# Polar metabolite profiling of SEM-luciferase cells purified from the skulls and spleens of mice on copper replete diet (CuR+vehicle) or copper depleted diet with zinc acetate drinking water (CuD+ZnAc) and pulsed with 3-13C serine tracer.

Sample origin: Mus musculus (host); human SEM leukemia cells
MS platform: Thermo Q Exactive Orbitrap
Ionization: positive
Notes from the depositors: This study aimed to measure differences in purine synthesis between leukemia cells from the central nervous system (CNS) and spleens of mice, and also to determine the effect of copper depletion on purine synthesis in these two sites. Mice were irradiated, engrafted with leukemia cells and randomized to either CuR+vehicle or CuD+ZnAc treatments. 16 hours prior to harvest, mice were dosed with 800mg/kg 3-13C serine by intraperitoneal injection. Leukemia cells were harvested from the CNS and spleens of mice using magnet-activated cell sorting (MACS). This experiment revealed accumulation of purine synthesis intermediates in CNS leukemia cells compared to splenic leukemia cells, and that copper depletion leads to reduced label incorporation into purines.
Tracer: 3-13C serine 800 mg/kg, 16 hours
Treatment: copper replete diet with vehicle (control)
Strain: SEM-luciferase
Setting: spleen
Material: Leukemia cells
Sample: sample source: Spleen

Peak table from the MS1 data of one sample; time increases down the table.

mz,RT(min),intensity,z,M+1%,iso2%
366.121,6.97,3.5e5,-,-,-
247.073,6.97,3.4e5,-,-,-
156.101,6.97,2.3e5,-,-,-
442.177,6.97,2.3e5,-,-,-
747.576,6.97,2.2e5,-,-,-
71.939,6.97,1.6e5,-,-,-
357.198,6.97,1.5e5,-,-,-
569.028,6.97,1.4e5,-,-,-
406.110,6.99,1.3e6,-,-,-
384.130,6.99,1.0e6,-,-,-
212.210,6.99,4.2e5,-,-,-
320.996,6.99,4.0e5,-,-,-
304.990,6.99,3.4e5,-,-,-
211.945,6.99,2.8e5,-,-,-
444.282,6.99,2.1e5,-,-,-
422.083,6.99,1.7e5,-,-,-
247.063,6.99,1.7e5,-,-,-
168.076,7.01,2.8e5,-,-,-
231.045,7.01,1.7e5,-,-,-
366.281,7.01,1.5e5,-,-,-
112.086,7.03,1.1e6,-,-,-
253.098,7.03,9.9e5,-,-,-
361.191,7.03,5.8e5,-,-,-
138.054,7.03,4.4e5,-,-,-
431.359,7.03,3.5e5,-,-,-
162.119,7.03,2.4e5,-,-,-
157.133,7.03,1.7e5,-,-,-
166.097,7.03,1.7e5,-,-,-
110.071,7.03,1.7e5,-,-,-
181.008,7.05,5.3e5,-,-,-
407.113,7.05,2.2e5,-,-,-
406.999,7.05,2.1e5,-,-,-
385.134,7.05,1.9e5,-,-,-
136.039,7.05,1.3e5,-,-,-
97.076,7.07,3.4e5,-,-,-
125.090,7.07,2.9e5,-,-,-
158.117,7.07,1.7e5,-,-,-
150.127,7.07,1.6e5,-,-,-
158.080,7.09,1.8e5,-,-,-
136.112,7.09,1.6e5,-,-,-
209.042,7.09,1.4e5,-,-,-
472.310,7.09,1.4e5,-,-,-
708.480,7.11,2.0e5,-,-,-
135.101,7.11,1.2e5,-,-,-
354.067,7.15,2.6e5,-,-,-
334.027,7.17,3.2e5,-,-,-
302.232,7.19,3.9e5,-,-,-
472.211,7.19,2.7e5,-,-,-
297.123,7.19,2.2e5,-,-,-
162.119,7.19,2.1e5,-,-,-
255.200,7.19,1.9e5,-,-,-
214.226,7.19,1.5e5,-,-,-
160.180,7.19,1.2e5,-,-,-
143.154,7.20,1.6e6,-,-,-
538.026,7.20,7.8e5,-,-,-
289.037,7.20,3.8e5,-,-,-
382.059,7.20,3.8e5,-,-,-
306.252,7.20,3.4e5,-,-,-
140.985,7.20,2.6e5,-,-,-
318.974,7.20,2.2e5,-,-,-
156.065,7.20,1.9e5,-,-,-
327.972,7.22,1.6e6,-,-,-
329.969,7.22,6.2e5,-,-,-
687.948,7.22,5.4e5,-,-,-
367.075,7.22,5.0e5,-,-,-
582.978,7.22,3.8e5,-,-,-
145.169,7.22,2.9e5,-,-,-
351.031,7.22,2.4e5,-,-,-
666.097,7.22,1.8e5,-,-,-
71.939,7.22,1.7e5,-,-,-
216.193,7.22,1.6e5,-,-,-
424.341,7.22,1.5e5,-,-,-
196.060,7.22,1.4e5,-,-,-
332.968,7.24,1.3e6,-,-,-
334.965,7.24,1.2e6,-,-,-
296.994,7.24,9.0e5,-,-,-
334.019,7.24,6.6e5,-,-,-
205.189,7.24,3.2e5,-,-,-
116.143,7.24,2.5e5,-,-,-
844.407,7.24,2.0e5,-,-,-
574.060,7.24,2.0e5,-,-,-
343.279,7.24,2.0e5,-,-,-
254.102,7.24,1.8e5,-,-,-
173.200,7.24,1.7e5,-,-,-
247.134,7.26,6.3e5,-,-,-
158.164,7.26,5.1e5,-,-,-
328.970,7.26,5.0e5,-,-,-
292.997,7.26,4.3e5,-,-,-
186.196,7.26,4.1e5,-,-,-
174.087,7.26,3.7e5,-,-,-
259.042,7.26,3.2e5,-,-,-
190.107,7.26,3.1e5,-,-,-
300.990,7.26,2.8e5,-,-,-
172.152,7.26,2.4e5,-,-,-
312.982,7.26,2.3e5,-,-,-
144.157,7.26,1.9e5,-,-,-
305.099,7.28,6.8e5,-,-,-
336.963,7.28,6.5e5,-,-,-
326.975,7.28,6.3e5,-,-,-
260.152,7.28,4.7e5,-,-,-
257.069,7.28,3.6e5,-,-,-
235.185,7.28,3.1e5,-,-,-
153.090,7.28,3.0e5,-,-,-
291.002,7.30,1.5e6,-,-,-
252.138,7.30,1.5e6,-,-,-
396.372,7.30,4.7e5,-,-,-
298.085,7.30,2.5e5,-,-,-
154.049,7.30,2.3e5,-,-,-
176.091,7.30,2.0e5,-,-,-
160.060,7.32,1.6e6,-,-,-
236.085,7.32,1.2e6,-,-,-
292.106,7.32,6.5e5,-,-,-
245.107,7.32,5.2e5,-,-,-
259.085,7.32,3.2e5,-,-,-
138.091,7.32,2.3e5,-,-,-
136.039,7.32,1.5e5,-,-,-
168.068,7.34,1.5e6,-,-,-
100.112,7.34,1.2e6,-,-,-
205.066,7.34,9.5e5,-,-,-
200.102,7.34,8.1e5,-,-,-
227.099,7.34,7.4e5,-,-,-
234.072,7.34,7.2e5,-,-,-
308.122,7.34,5.0e5,-,-,-
117.113,7.34,4.2e5,-,-,-
155.010,7.34,3.2e5,-,-,-
227.208,7.34,3.2e5,-,-,-
346.108,7.34,3.1e5,-,-,-
300.065,7.34,2.9e5,-,-,-
193.158,7.34,2.5e5,-,-,-
205.116,7.34,2.1e5,-,-,-
171.112,7.36,1.0e6,-,-,-
260.164,7.36,9.4e5,-,-,-
202.070,7.36,4.9e5,-,-,-
236.145,7.36,4.8e5,-,-,-
328.100,7.36,3.8e5,-,-,-
117.138,7.36,3.8e5,-,-,-
204.096,7.36,3.4e5,-,-,-
344.986,7.36,3.3e5,-,-,-
220.078,7.36,3.1e5,-,-,-
118.122,7.36,2.9e5,-,-,-
397.052,7.36,2.7e5,-,-,-
171.076,7.36,2.6e5,-,-,-
322.093,7.38,1.3e6,-,-,-
401.192,7.38,1.2e6,1,19,-
232.038,7.38,1.1e6,-,-,-
256.088,7.38,1.0e6,-,-,-
209.075,7.38,8.3e5,-,-,-
131.162,7.38,6.6e5,-,-,-
228.050,7.38,5.2e5,-,-,-
177.086,7.38,4.9e5,-,-,-
156.028,7.38,4.8e5,-,-,-
719.986,7.38,4.1e5,-,-,-
192.086,7.38,3.9e5,-,-,-
166.070,7.38,3.8e5,-,-,-
194.117,7.38,3.8e5,-,-,-
230.023,7.38,3.6e5,-,-,-
277.093,7.38,3.3e5,-,-,-
229.083,7.38,3.1e5,-,-,-
664.023,7.38,2.9e5,-,-,-
250.982,7.38,2.9e5,-,-,-
144.028,7.38,2.0e5,-,-,-
175.147,7.38,1.9e5,-,-,-
119.085,7.38,1.9e5,-,-,-
244.185,7.40,1.1e6,-,-,-
291.059,7.40,8.6e5,-,-,-
293.088,7.40,7.9e5,-,-,-
202.034,7.40,7.8e5,-,-,-
214.030,7.40,7.4e5,-,-,-
90.091,7.40,7.4e5,-,-,-
250.086,7.40,7.0e5,-,-,-
229.114,7.40,6.6e5,-,-,-
241.125,7.40,5.8e5,-,-,-
190.034,7.40,5.6e5,-,-,-
233.072,7.40,5.2e5,-,-,-
717.988,7.40,5.0e5,-,-,-
115.038,7.40,4.7e5,-,-,-
437.744,7.40,4.6e5,-,-,-
317.168,7.40,4.6e5,-,-,-
342.989,7.40,3.9e5,-,-,-
416.202,7.40,3.0e5,-,-,-
143.033,7.40,3.0e5,-,-,-
243.043,7.40,3.0e5,-,-,-
194.084,7.40,2.8e5,-,-,-
232.077,7.40,2.7e5,-,-,-
310.299,7.40,2.7e5,-,-,-
357.065,7.40,2.5e5,-,-,-
342.149,7.40,2.5e5,-,-,-
340.992,7.40,2.3e5,-,-,-
278.078,7.40,2.3e5,-,-,-
348.054,7.42,1.1e6,-,-,-
115.122,7.42,7.4e5,-,-,-
225.068,7.42,5.1e5,-,-,-
336.312,7.42,5.1e5,-,-,-
239.135,7.42,4.5e5,-,-,-
86.096,7.42,3.9e5,-,-,-
203.054,7.42,3.6e5,-,-,-
237.103,7.42,3.5e5,-,-,-
681.450,7.42,3.3e5,-,-,-
347.042,7.42,3.2e5,-,-,-
330.115,7.42,3.0e5,-,-,-
